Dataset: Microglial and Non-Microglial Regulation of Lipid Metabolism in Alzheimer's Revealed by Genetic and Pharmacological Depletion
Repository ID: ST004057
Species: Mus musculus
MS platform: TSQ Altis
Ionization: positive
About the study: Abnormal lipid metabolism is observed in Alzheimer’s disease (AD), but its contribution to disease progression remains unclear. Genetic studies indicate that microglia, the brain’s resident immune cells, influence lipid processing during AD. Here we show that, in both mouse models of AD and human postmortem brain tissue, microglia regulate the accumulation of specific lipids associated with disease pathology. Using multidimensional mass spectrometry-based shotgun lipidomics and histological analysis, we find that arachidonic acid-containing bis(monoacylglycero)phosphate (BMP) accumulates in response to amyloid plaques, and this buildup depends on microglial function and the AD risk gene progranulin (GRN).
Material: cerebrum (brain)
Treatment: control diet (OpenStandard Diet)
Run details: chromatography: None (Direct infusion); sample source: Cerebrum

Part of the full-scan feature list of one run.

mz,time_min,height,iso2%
911.8,5.12,3.1e5,-
955.7,5.12,2.7e5,-
609.4,5.12,2.6e5,-
882.5,5.12,2.5e5,-
937.9,5.13,4.0e5,-
937.0,5.13,3.4e5,-
884.0,5.13,2.9e5,-
954.5,5.13,2.6e5,-
975.3,5.13,2.4e5,-
745.6,5.14,1.0e6,-
874.6,5.14,5.9e5,-
719.3,5.14,2.3e5,-
699.3,5.14,2.3e5,-
701.6,5.16,3.7e5,-
921.8,5.16,3.6e5,-
643.5,5.16,3.4e5,-
641.4,5.16,3.3e5,-
854.5,5.17,8.5e5,-
611.4,5.17,5.7e5,-
965.6,5.17,2.7e5,-
899.9,5.17,2.6e5,-
990.3,5.17,2.5e5,-
974.0,5.17,2.4e5,-
880.9,5.17,2.3e5,-
675.1,5.18,2.5e5,-
614.4,5.20,7.5e5,-
892.6,5.20,4.6e5,-
749.1,5.20,3.8e5,-
970.0,5.20,3.2e5,-
931.8,5.20,2.4e5,-
637.5,5.20,2.3e5,-
691.2,5.20,2.2e5,-
721.4,5.21,6.8e5,-
724.9,5.21,4.6e5,-
976.6,5.21,4.5e5,-
857.9,5.21,3.5e5,-
868.5,5.21,2.9e5,-
716.7,5.22,8.0e5,-
983.8,5.22,4.2e5,-
844.2,5.22,3.7e5,-
